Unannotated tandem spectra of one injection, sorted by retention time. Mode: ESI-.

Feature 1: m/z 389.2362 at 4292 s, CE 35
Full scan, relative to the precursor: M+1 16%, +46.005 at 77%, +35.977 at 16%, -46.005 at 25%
184.912, 11.1; 218.945, 7.6; 275.345, 15.7; 285.287, 30.6; 289.046, 17.1; 293.135, 8.8; 329.409, 17.5; 343.163, 11.7; 345.094, 9.3; 346.210, 45.1; 369.411, 9.0; 370.717, 30.9; 371.371, 100.0; 373.340, 19.4

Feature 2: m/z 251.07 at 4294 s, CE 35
141.132, 15.0; 161.008, 9.1; 162.978, 19.1; 195.176, 16.8; 195.913, 13.8; 206.891, 46.4; 209.127, 82.7; 214.926, 100.0; 215.876, 10.6; 221.091, 6.2; 222.901, 41.7; 232.964, 69.7; 234.974, 8.3; 236.120, 7.3

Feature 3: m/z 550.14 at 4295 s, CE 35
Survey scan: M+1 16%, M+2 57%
201.931, 11.6; 219.869, 98.8; 339.181, 10.2; 415.010, 9.6; 454.322, 100.0; 460.131, 15.1; 503.455, 9.2; 506.056, 12.2; 512.550, 18.5; 513.610, 63.1; 514.255, 75.2; 531.532, 18.1; 532.270, 16.7; 532.995, 13.9

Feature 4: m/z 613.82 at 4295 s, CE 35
223.869, 72.0; 340.074, 38.4; 459.394, 55.8; 472.115, 45.5; 517.256, 55.4; 524.041, 100.0; 526.019, 58.2; 542.201, 39.8; 570.256, 74.0; 575.518, 45.5; 577.182, 46.8; 578.049, 71.9; 594.985, 66.4; 596.266, 42.6

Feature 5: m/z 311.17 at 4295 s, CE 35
140.932, 4.2; 170.062, 5.0; 183.044, 100.0; 184.064, 19.5; 197.120, 13.8; 198.074, 6.8; 212.037, 4.5; 247.296, 6.4; 253.062, 9.9; 265.032, 6.9; 267.286, 26.5; 272.978, 6.5; 291.083, 3.7; 293.157, 92.1

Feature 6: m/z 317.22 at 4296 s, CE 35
299.233, 100.0; 301.220, 5.7

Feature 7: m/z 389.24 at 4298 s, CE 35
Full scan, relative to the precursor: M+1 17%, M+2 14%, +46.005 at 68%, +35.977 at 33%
187.174, 8.3; 233.072, 15.3; 275.342, 20.6; 292.959, 8.9; 301.286, 9.5; 321.292, 15.9; 343.171, 9.9; 344.855, 26.7; 353.284, 29.0; 355.417, 9.0; 357.036, 9.9; 361.085, 13.3; 371.133, 100.0; 372.350, 16.8

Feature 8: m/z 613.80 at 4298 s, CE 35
204.968, 15.9; 346.051, 40.5; 363.297, 27.6; 424.216, 26.7; 507.487, 19.4; 509.892, 18.0; 538.600, 20.9; 567.532, 35.1; 569.323, 26.5; 575.279, 18.7; 583.501, 18.8; 592.565, 22.2; 595.416, 100.0; 596.401, 17.3

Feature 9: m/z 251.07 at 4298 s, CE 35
136.867, 23.3; 148.941, 36.0; 150.866, 42.7; 152.919, 29.0; 180.016, 20.3; 189.146, 38.2; 205.014, 44.9; 207.237, 99.2; 207.888, 17.3; 209.217, 87.3; 210.265, 28.8; 223.184, 73.1; 233.129, 100.0; 235.190, 18.0

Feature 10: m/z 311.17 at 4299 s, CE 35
183.039, 100.0; 183.976, 23.8; 185.110, 11.5; 197.120, 11.6; 197.955, 6.2; 210.922, 10.2; 211.943, 7.6; 225.151, 4.8; 253.148, 15.1; 267.316, 14.6; 272.796, 5.5; 275.162, 8.0; 283.189, 4.1; 293.299, 50.1

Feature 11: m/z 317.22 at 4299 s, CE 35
299.271, 100.0

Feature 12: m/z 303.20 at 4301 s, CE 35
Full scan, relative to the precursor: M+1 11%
285.261, 100.0; 287.321, 3.9

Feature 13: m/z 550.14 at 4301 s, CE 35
201.951, 7.2; 219.859, 76.2; 300.057, 12.1; 345.056, 9.6; 412.327, 7.5; 453.508, 9.2; 454.317, 100.0; 459.988, 13.4; 482.250, 7.3; 492.344, 7.5; 494.730, 15.3; 504.123, 30.2; 514.264, 98.8; 531.442, 10.2

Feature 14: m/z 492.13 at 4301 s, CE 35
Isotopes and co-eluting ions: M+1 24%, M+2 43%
345.136, 4.7; 355.384, 2.7; 407.141, 2.8; 446.319, 6.4; 448.254, 5.7; 451.395, 3.6; 454.273, 55.5; 455.271, 21.1; 456.208, 100.0; 457.298, 3.5; 458.328, 2.3; 474.114, 16.4; 475.330, 3.7; 477.204, 2.5

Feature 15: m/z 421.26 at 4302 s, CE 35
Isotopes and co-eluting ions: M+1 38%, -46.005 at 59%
133.996, 23.7; 274.892, 29.8; 293.228, 57.1; 325.357, 93.2; 332.652, 37.9; 339.388, 24.4; 353.133, 48.5; 357.378, 100.0; 375.157, 95.4; 377.272, 79.8; 378.073, 61.3; 385.376, 23.7; 386.164, 64.6; 403.118, 91.6

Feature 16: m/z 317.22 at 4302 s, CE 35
299.237, 100.0

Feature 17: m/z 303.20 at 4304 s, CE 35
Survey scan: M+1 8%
285.309, 100.0

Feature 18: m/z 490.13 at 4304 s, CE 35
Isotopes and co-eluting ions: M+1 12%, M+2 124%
408.235, 3.0; 419.288, 2.1; 427.659, 2.1; 444.396, 3.5; 445.169, 2.8; 452.221, 3.5; 453.127, 4.4; 454.199, 100.0; 455.317, 2.5

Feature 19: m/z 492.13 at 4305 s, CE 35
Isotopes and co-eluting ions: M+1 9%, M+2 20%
337.220, 2.7; 418.307, 3.8; 419.423, 4.5; 437.704, 5.6; 445.353, 8.8; 446.223, 12.0; 447.111, 10.9; 448.531, 2.2; 454.226, 47.4; 455.164, 21.7; 456.233, 100.0; 457.371, 13.0; 474.010, 9.0; 474.818, 3.9

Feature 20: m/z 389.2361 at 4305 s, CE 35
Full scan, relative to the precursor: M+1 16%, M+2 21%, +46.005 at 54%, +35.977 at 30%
205.101, 10.0; 233.290, 13.7; 241.204, 14.7; 289.285, 10.0; 294.017, 12.8; 301.777, 10.2; 315.291, 17.7; 327.258, 12.7; 339.328, 11.3; 343.258, 20.7; 345.252, 11.4; 371.420, 100.0; 372.222, 33.5; 373.431, 16.5

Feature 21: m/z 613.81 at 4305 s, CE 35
360.152, 79.7; 409.666, 38.4; 489.305, 60.2; 517.422, 100.0; 539.816, 28.5; 551.483, 37.0; 567.899, 32.5; 569.546, 76.6; 571.707, 51.4; 577.387, 84.6; 578.366, 57.7; 581.874, 34.1; 590.371, 59.5; 597.994, 76.7

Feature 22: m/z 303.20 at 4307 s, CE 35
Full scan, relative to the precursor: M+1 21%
285.223, 100.0; 287.305, 2.3

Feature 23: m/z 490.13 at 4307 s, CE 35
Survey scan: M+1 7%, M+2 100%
430.356, 2.6; 436.260, 2.8; 444.245, 8.3; 454.254, 100.0; 455.271, 2.9; 472.145, 7.6

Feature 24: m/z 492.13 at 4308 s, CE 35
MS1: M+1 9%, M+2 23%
237.727, 2.2; 446.524, 5.2; 454.255, 41.8; 455.169, 10.1; 456.222, 100.0; 457.307, 3.0; 474.218, 5.4

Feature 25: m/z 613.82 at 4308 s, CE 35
388.262, 21.0; 494.912, 13.3; 505.998, 37.1; 541.915, 30.6; 549.214, 34.4; 551.747, 21.7; 553.843, 11.1; 554.448, 15.4; 567.591, 53.6; 568.494, 21.5; 569.906, 19.6; 577.404, 100.0; 578.274, 21.5; 595.182, 43.1

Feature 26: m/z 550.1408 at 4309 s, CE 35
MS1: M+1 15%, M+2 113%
221.865, 83.6; 232.250, 9.4; 274.181, 9.7; 310.043, 11.7; 454.529, 13.6; 455.188, 10.7; 456.386, 100.0; 460.301, 8.6; 506.167, 8.8; 506.860, 9.6; 514.311, 58.8; 515.575, 14.6; 516.249, 84.6; 534.016, 31.6

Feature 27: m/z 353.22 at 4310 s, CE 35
154.971, 2.2; 291.299, 3.4; 307.118, 2.3; 315.999, 7.1; 317.151, 3.5; 318.114, 2.7; 335.287, 100.0; 337.391, 13.1

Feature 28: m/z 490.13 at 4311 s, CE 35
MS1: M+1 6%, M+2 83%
320.254, 2.5; 443.521, 4.7; 445.176, 3.8; 451.940, 4.7; 454.213, 100.0; 455.254, 2.5; 461.072, 2.6; 472.137, 4.0

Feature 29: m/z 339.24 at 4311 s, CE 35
183.113, 28.1; 183.862, 6.0; 196.945, 2.9; 198.109, 3.3; 225.114, 4.6; 237.292, 4.2; 244.031, 2.3; 277.249, 5.3; 279.292, 2.0; 293.122, 6.4; 295.193, 3.2; 303.129, 4.2; 321.276, 100.0; 322.253, 2.1

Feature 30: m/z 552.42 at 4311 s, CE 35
204.044, 22.3; 219.854, 17.6; 221.938, 52.7; 390.268, 9.9; 424.247, 12.5; 456.432, 40.5; 477.104, 9.3; 495.594, 10.0; 505.686, 9.4; 507.546, 9.6; 514.161, 35.8; 516.070, 100.0; 517.046, 15.2; 533.848, 10.9

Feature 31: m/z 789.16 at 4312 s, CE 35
435.461, 53.7; 444.263, 49.6; 456.103, 18.1; 606.777, 36.9; 681.191, 23.5; 708.545, 27.8; 713.284, 22.4; 732.746, 70.5; 737.150, 94.4; 742.308, 26.7; 770.418, 23.0; 771.751, 100.0; 772.968, 38.0; 776.006, 50.7

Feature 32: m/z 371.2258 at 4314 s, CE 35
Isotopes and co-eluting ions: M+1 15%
173.150, 4.2; 275.140, 2.8; 299.150, 3.0; 309.364, 7.7; 313.221, 2.7; 325.160, 10.6; 327.184, 14.4; 335.331, 7.1; 339.310, 2.2; 344.240, 2.2; 353.270, 100.0

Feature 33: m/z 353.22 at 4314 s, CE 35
211.252, 2.9; 241.060, 3.5; 259.283, 10.7; 273.168, 4.5; 309.285, 2.1; 335.241, 100.0; 337.315, 14.4

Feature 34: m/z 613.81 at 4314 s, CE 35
259.008, 13.8; 297.713, 12.8; 439.505, 17.0; 483.774, 16.3; 517.120, 21.7; 527.340, 43.3; 553.330, 98.7; 567.441, 82.4; 568.223, 32.0; 571.336, 15.5; 586.702, 13.8; 590.346, 31.4; 592.674, 15.9; 595.483, 100.0

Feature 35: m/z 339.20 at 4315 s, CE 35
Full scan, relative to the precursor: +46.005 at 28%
176.954, 2.0; 183.108, 21.4; 226.027, 2.7; 240.789, 2.4; 259.042, 2.0; 293.166, 4.4; 295.091, 8.3; 302.967, 5.7; 321.228, 100.0

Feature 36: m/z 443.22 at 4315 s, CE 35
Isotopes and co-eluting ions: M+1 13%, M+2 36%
269.239, 20.6; 337.255, 23.3; 353.124, 33.3; 374.902, 46.9; 375.909, 22.4; 385.189, 21.2; 397.102, 18.8; 398.359, 100.0; 399.402, 42.4; 406.326, 48.2; 407.253, 98.6; 408.199, 99.5; 425.260, 92.2; 426.284, 34.2

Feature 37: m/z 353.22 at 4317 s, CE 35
183.055, 2.1; 251.155, 2.6; 257.110, 3.0; 259.202, 9.4; 273.113, 5.5; 273.992, 4.4; 309.170, 5.8; 310.089, 3.0; 316.050, 2.3; 317.256, 5.5; 318.362, 2.3; 335.256, 100.0; 335.872, 3.0; 337.316, 12.4

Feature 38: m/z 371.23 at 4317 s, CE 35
313.277, 2.6; 327.104, 2.7; 335.173, 5.8; 353.342, 100.0; 355.367, 2.1

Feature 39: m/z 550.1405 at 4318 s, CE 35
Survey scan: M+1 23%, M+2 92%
204.012, 13.1; 219.856, 30.3; 221.849, 79.5; 319.215, 15.0; 347.024, 14.1; 455.326, 64.0; 456.239, 100.0; 480.183, 22.0; 483.399, 14.2; 506.095, 10.9; 508.400, 9.9; 514.235, 14.4; 516.168, 79.9; 534.132, 13.9

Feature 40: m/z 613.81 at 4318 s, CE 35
355.171, 40.1; 371.073, 24.9; 456.534, 18.6; 457.395, 34.6; 489.405, 22.4; 500.285, 24.8; 541.217, 32.3; 567.262, 67.9; 569.272, 25.0; 577.018, 17.3; 578.396, 58.1; 590.021, 20.7; 595.262, 100.0; 603.909, 19.1

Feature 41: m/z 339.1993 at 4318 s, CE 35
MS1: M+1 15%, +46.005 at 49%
183.062, 26.4; 184.077, 2.2; 267.293, 2.6; 295.174, 5.0; 297.012, 3.3; 299.060, 2.2; 303.198, 3.7; 305.058, 3.3; 321.207, 100.0; 323.223, 10.1

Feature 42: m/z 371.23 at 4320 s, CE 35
287.035, 3.6; 299.187, 4.7; 311.242, 4.5; 325.177, 7.5; 327.285, 2.6; 335.299, 3.0; 353.332, 100.0; 355.364, 6.8

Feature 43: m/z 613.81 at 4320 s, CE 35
197.183, 21.4; 448.936, 15.1; 491.876, 23.9; 526.137, 12.8; 545.154, 12.6; 546.130, 39.4; 547.134, 28.2; 567.354, 100.0; 570.630, 16.9; 574.675, 22.9; 577.638, 20.3; 578.381, 24.0; 590.412, 41.1; 595.004, 23.6

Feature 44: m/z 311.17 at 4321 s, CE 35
139.029, 5.2; 182.975, 100.0; 184.094, 19.3; 198.026, 4.6; 211.139, 6.6; 225.130, 4.7; 227.223, 4.8; 239.177, 7.5; 240.141, 5.0; 249.200, 14.6; 267.205, 21.4; 275.127, 6.7; 283.137, 10.8; 293.083, 78.3

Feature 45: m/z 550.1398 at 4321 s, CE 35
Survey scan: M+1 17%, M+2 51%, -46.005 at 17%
204.035, 9.8; 219.798, 16.1; 221.809, 68.8; 239.072, 22.8; 318.000, 10.4; 423.884, 12.5; 441.472, 18.0; 455.181, 27.5; 456.225, 49.6; 505.118, 13.8; 508.308, 21.3; 514.053, 66.1; 515.976, 100.0; 534.240, 21.6

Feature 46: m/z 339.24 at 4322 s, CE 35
183.067, 21.0; 183.995, 8.3; 197.014, 5.4; 277.164, 2.7; 295.285, 4.6; 297.251, 4.3; 303.143, 2.9; 321.248, 100.0; 323.359, 8.4

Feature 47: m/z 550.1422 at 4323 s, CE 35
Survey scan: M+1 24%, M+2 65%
201.862, 19.7; 211.853, 10.2; 219.849, 100.0; 414.234, 15.9; 454.324, 72.1; 460.113, 21.1; 498.049, 10.2; 503.692, 12.3; 505.504, 15.9; 513.603, 46.5; 514.295, 95.2; 531.669, 18.5; 532.550, 14.2; 540.424, 10.4

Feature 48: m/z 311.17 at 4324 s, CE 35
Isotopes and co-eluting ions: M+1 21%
169.029, 4.6; 183.103, 100.0; 184.117, 20.4; 197.077, 13.0; 198.228, 9.4; 212.032, 4.7; 224.776, 11.1; 239.151, 4.1; 247.209, 5.6; 248.292, 4.9; 249.266, 7.9; 267.252, 28.9; 293.304, 57.1; 294.059, 4.7

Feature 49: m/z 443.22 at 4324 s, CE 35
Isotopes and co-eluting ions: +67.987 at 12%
185.233, 13.3; 277.105, 14.7; 317.305, 13.1; 339.046, 30.7; 387.384, 15.5; 397.210, 74.8; 399.176, 20.4; 401.165, 59.9; 405.168, 13.6; 407.223, 49.4; 408.344, 40.2; 424.318, 18.5; 425.139, 100.0; 426.147, 18.6

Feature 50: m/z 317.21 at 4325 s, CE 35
273.121, 2.1; 299.226, 100.0; 301.198, 2.0

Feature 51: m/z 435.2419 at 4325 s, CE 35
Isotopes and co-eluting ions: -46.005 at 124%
208.934, 7.5; 301.233, 22.4; 322.925, 9.2; 354.362, 17.0; 367.096, 21.0; 386.430, 14.1; 389.098, 73.9; 391.146, 47.8; 394.368, 42.0; 399.489, 100.0; 400.278, 11.2; 416.727, 16.9; 417.341, 56.4; 418.240, 9.1

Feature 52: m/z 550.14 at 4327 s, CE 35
184.134, 11.1; 201.923, 16.3; 219.883, 30.6; 221.913, 13.8; 235.084, 9.2; 257.288, 11.3; 402.009, 8.3; 454.385, 85.4; 460.195, 15.3; 504.256, 17.7; 505.991, 7.7; 513.337, 12.3; 514.262, 100.0; 532.300, 21.8

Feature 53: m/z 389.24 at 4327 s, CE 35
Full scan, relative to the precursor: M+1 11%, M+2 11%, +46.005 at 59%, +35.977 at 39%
172.979, 28.1; 233.198, 11.1; 246.907, 9.8; 299.192, 13.8; 321.086, 15.9; 327.010, 10.9; 335.258, 12.6; 343.209, 33.3; 345.190, 13.5; 346.825, 9.4; 353.269, 12.3; 371.363, 100.0; 372.233, 35.4; 373.290, 19.3

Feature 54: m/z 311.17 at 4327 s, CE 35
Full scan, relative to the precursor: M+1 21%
134.997, 3.5; 169.167, 4.0; 183.043, 100.0; 184.013, 9.5; 212.204, 6.6; 225.077, 6.4; 239.201, 7.5; 253.073, 7.9; 254.030, 4.5; 265.079, 4.9; 267.140, 29.0; 275.049, 6.9; 283.165, 5.8; 293.182, 68.8

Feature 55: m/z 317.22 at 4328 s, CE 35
271.107, 4.8; 273.117, 3.1; 279.042, 2.5; 299.226, 100.0; 300.083, 2.5; 301.268, 6.8

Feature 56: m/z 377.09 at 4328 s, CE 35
144.175, 10.9; 161.046, 100.0; 179.055, 29.4; 287.013, 11.2; 290.040, 15.6; 295.028, 13.7; 298.089, 9.1; 303.133, 12.2; 330.977, 39.2; 333.866, 12.0; 341.387, 13.4; 348.864, 14.3; 358.352, 12.5; 359.296, 50.4

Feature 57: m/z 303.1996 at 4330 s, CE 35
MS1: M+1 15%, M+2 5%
285.225, 100.0

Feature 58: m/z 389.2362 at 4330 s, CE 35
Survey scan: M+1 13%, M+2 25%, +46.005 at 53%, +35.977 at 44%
247.176, 11.8; 261.316, 9.9; 273.159, 7.7; 327.279, 12.4; 331.907, 5.8; 339.105, 7.0; 343.047, 14.3; 344.933, 17.3; 346.384, 11.9; 351.257, 7.9; 353.420, 19.0; 360.272, 8.8; 371.261, 100.0; 372.162, 14.6

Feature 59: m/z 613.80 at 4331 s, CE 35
313.003, 14.3; 416.034, 13.7; 440.498, 10.9; 448.830, 24.2; 483.694, 34.0; 529.736, 28.4; 537.308, 18.3; 545.244, 10.8; 554.241, 17.6; 567.412, 32.2; 569.537, 15.4; 578.073, 25.9; 594.850, 100.0; 595.496, 31.0

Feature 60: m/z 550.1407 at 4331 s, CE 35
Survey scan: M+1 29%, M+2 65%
201.869, 21.9; 219.814, 74.8; 237.055, 9.3; 372.336, 10.5; 407.696, 5.6; 416.492, 5.9; 454.284, 73.2; 460.212, 15.5; 466.106, 8.6; 482.144, 6.0; 512.214, 8.9; 514.277, 100.0; 531.342, 9.8; 534.868, 15.6

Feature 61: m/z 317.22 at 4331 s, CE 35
244.968, 2.0; 273.136, 3.6; 281.229, 2.2; 283.308, 2.1; 299.295, 100.0

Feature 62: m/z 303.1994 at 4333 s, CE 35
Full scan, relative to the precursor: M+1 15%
285.223, 100.0; 287.328, 2.3

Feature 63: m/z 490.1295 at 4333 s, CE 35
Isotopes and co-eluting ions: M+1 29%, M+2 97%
373.881, 4.5; 407.393, 2.7; 418.888, 2.8; 432.053, 9.7; 447.713, 2.7; 454.283, 24.5; 455.492, 16.4; 456.308, 100.0; 474.282, 2.7

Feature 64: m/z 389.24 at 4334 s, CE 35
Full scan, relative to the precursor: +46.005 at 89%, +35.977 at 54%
201.078, 6.9; 205.097, 7.2; 225.099, 8.4; 289.258, 12.4; 301.344, 12.0; 330.247, 8.2; 343.188, 9.4; 345.157, 13.3; 347.138, 10.9; 351.224, 7.1; 353.347, 14.8; 357.319, 10.5; 371.361, 100.0; 372.367, 10.2

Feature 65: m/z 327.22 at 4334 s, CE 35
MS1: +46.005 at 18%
155.003, 3.1; 171.190, 4.0; 183.129, 3.3; 199.167, 6.3; 242.976, 7.4; 247.218, 2.9; 263.315, 3.6; 265.225, 13.3; 281.031, 7.0; 283.179, 21.7; 291.163, 13.8; 299.321, 2.2; 309.354, 100.0; 311.242, 2.4

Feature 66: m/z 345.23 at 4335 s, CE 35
155.003, 3.5; 182.962, 3.3; 212.964, 4.2; 271.159, 3.5; 273.070, 7.3; 275.134, 3.5; 280.931, 5.6; 299.043, 13.3; 300.073, 2.7; 301.120, 31.2; 309.319, 5.4; 311.308, 5.0; 327.304, 100.0; 329.357, 7.3

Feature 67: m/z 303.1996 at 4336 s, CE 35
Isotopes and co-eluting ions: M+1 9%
285.194, 100.0; 287.273, 3.0

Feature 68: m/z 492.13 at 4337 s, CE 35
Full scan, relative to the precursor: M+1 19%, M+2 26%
281.051, 3.9; 343.234, 3.1; 381.300, 2.0; 408.101, 3.0; 420.176, 3.8; 445.339, 16.3; 448.859, 5.4; 454.198, 33.6; 455.453, 17.2; 456.305, 100.0; 473.361, 10.1; 477.287, 2.4

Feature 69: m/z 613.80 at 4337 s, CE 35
353.353, 89.6; 489.665, 44.1; 523.208, 39.0; 543.418, 59.2; 545.941, 84.0; 553.388, 27.5; 555.387, 72.0; 567.497, 100.0; 568.243, 27.5; 577.301, 62.0; 578.047, 40.7; 590.846, 58.1; 595.214, 93.7; 596.321, 34.7

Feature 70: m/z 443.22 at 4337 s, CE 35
167.101, 21.9; 235.215, 21.1; 367.127, 43.6; 371.321, 26.0; 383.441, 39.6; 387.395, 21.8; 389.369, 31.2; 393.144, 24.5; 398.081, 39.4; 401.122, 26.6; 406.211, 100.0; 407.323, 81.1; 408.286, 22.7; 424.855, 68.3

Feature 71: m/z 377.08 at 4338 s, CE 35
160.942, 99.9; 163.060, 23.2; 191.057, 36.4; 262.920, 33.3; 275.084, 41.3; 303.074, 24.2; 305.118, 24.7; 315.141, 20.5; 330.965, 22.5; 335.057, 29.8; 339.285, 29.3; 344.425, 23.1; 358.339, 70.8; 359.304, 100.0

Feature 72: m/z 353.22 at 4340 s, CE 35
183.014, 2.9; 243.194, 2.6; 257.302, 2.5; 267.286, 2.5; 289.166, 2.1; 306.944, 3.7; 309.263, 2.8; 317.310, 3.8; 318.293, 3.2; 334.269, 2.8; 335.301, 100.0; 337.251, 15.0; 338.149, 2.1

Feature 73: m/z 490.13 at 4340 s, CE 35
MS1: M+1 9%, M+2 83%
415.984, 3.1; 444.114, 3.3; 452.177, 2.6; 454.195, 100.0; 455.233, 5.1; 471.263, 2.5; 472.281, 7.6; 472.978, 2.1

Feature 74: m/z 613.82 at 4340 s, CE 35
309.210, 33.4; 328.973, 26.1; 426.505, 37.7; 455.346, 23.5; 467.370, 21.8; 533.636, 20.1; 548.947, 34.3; 554.058, 17.8; 555.381, 30.3; 567.413, 71.2; 576.600, 53.1; 577.680, 66.8; 595.517, 100.0; 596.354, 62.6

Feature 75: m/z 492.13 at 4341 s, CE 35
202.817, 3.3; 344.256, 4.5; 405.045, 5.0; 436.722, 3.3; 446.340, 12.5; 449.000, 3.7; 454.273, 43.6; 455.496, 41.1; 456.329, 100.0; 457.455, 3.7; 473.242, 5.6; 474.120, 15.0; 477.203, 4.8; 483.440, 10.3

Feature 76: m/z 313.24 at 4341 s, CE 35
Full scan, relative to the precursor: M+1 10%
170.931, 12.7; 185.145, 6.8; 199.198, 4.1; 211.161, 4.9; 243.099, 4.7; 253.168, 5.1; 269.239, 17.3; 281.149, 4.7; 285.102, 8.7; 293.281, 12.9; 295.232, 100.0; 296.156, 4.9; 297.043, 4.5; 298.077, 3.5

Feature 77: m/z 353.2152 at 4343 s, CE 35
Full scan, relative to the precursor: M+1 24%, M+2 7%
168.898, 2.5; 197.222, 2.4; 259.311, 13.7; 262.981, 2.1; 307.015, 3.9; 309.126, 8.3; 311.337, 3.0; 316.080, 2.9; 317.286, 2.4; 319.167, 2.2; 335.360, 100.0; 337.310, 18.5

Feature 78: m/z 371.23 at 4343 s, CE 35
187.173, 2.8; 215.151, 2.3; 229.222, 3.0; 269.304, 2.5; 295.272, 2.3; 307.148, 2.9; 325.275, 3.3; 327.207, 7.7; 333.342, 2.0; 335.386, 6.1; 353.251, 100.0; 355.266, 4.0

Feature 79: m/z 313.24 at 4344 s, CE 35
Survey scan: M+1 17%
171.143, 6.6; 182.914, 4.3; 185.060, 9.0; 197.166, 9.8; 249.180, 11.3; 251.191, 16.1; 253.067, 4.3; 255.079, 11.9; 269.180, 17.7; 270.178, 4.6; 277.169, 21.8; 295.280, 100.0; 296.337, 7.1; 297.182, 15.8

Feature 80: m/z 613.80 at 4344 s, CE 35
230.957, 50.3; 371.237, 20.3; 485.092, 14.1; 499.610, 15.7; 511.144, 20.7; 521.446, 22.4; 546.468, 35.4; 567.256, 100.0; 568.332, 27.0; 569.661, 32.9; 576.684, 37.4; 577.813, 30.2; 595.835, 24.5; 596.529, 16.2

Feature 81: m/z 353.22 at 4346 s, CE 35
210.775, 4.5; 213.189, 3.7; 259.319, 14.0; 269.224, 2.8; 271.279, 2.1; 272.892, 6.2; 306.848, 3.7; 309.268, 7.9; 311.157, 2.0; 317.156, 5.8; 319.232, 2.2; 335.344, 100.0; 337.283, 17.3

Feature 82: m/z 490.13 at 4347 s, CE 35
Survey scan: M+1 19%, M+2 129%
346.679, 2.4; 370.222, 4.1; 418.188, 2.2; 443.426, 3.0; 452.280, 5.9; 454.275, 100.0; 471.459, 5.5; 472.836, 3.2; 480.527, 4.9

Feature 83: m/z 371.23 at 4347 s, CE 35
198.983, 2.1; 287.082, 4.4; 303.038, 3.1; 311.073, 2.9; 313.315, 2.7; 325.183, 8.0; 327.272, 4.3; 335.388, 6.2; 336.001, 4.7; 353.300, 100.0

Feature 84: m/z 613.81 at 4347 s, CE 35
411.402, 47.2; 423.256, 29.8; 455.442, 19.4; 500.258, 16.3; 508.363, 17.8; 530.536, 16.3; 546.130, 24.9; 567.804, 78.7; 568.978, 41.6; 569.919, 29.1; 581.729, 23.4; 595.248, 39.9; 595.964, 100.0; 596.684, 20.3

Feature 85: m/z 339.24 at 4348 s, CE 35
137.148, 2.5; 156.115, 2.4; 183.072, 27.8; 183.927, 7.3; 285.342, 2.2; 295.228, 6.5; 302.941, 4.7; 321.232, 100.0; 323.329, 14.3

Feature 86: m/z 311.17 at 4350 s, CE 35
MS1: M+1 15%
170.106, 5.3; 183.020, 100.0; 184.114, 12.1; 197.110, 5.7; 199.121, 8.4; 208.250, 6.1; 213.131, 5.8; 215.096, 12.2; 239.169, 7.6; 249.142, 15.0; 267.149, 49.6; 274.885, 10.0; 293.341, 87.9; 294.188, 8.6

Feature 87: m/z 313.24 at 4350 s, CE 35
126.934, 4.8; 171.070, 4.8; 183.114, 8.6; 185.856, 6.1; 199.111, 5.6; 213.180, 5.1; 229.179, 5.1; 243.198, 4.3; 251.268, 21.5; 269.248, 28.9; 277.233, 7.3; 293.287, 22.9; 295.187, 100.0; 297.235, 8.6

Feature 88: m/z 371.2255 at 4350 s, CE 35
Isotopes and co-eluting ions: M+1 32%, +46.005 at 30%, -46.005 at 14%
247.784, 2.6; 259.291, 8.4; 309.371, 4.1; 311.093, 4.9; 327.117, 3.0; 335.249, 9.1; 353.341, 100.0; 355.369, 4.2

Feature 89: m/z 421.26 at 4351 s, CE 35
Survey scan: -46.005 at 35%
227.035, 14.4; 297.186, 21.5; 319.239, 25.0; 321.199, 28.4; 322.250, 28.4; 357.305, 100.0; 361.297, 28.8; 375.391, 25.0; 378.307, 35.9; 379.051, 30.8; 385.258, 52.9; 386.112, 23.3; 392.198, 22.9; 403.411, 93.0

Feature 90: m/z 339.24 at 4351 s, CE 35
169.022, 3.8; 182.969, 27.1; 183.992, 7.2; 196.974, 2.4; 275.130, 3.4; 281.023, 5.6; 295.082, 13.8; 321.307, 100.0; 322.317, 8.8

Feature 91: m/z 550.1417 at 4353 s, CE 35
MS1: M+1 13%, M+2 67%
201.968, 15.0; 219.920, 68.0; 423.062, 8.8; 454.275, 100.0; 463.338, 6.3; 487.281, 5.7; 493.290, 6.0; 504.011, 17.3; 506.420, 10.9; 512.187, 6.3; 514.159, 77.5; 531.163, 7.6; 532.233, 16.9; 535.214, 13.1

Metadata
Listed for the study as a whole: food metagenome, blank sample
MS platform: LTQ-FT (Thermo Fisher Scientific)
Sample: organism: food metagenome; food: Yogurt
Dataset: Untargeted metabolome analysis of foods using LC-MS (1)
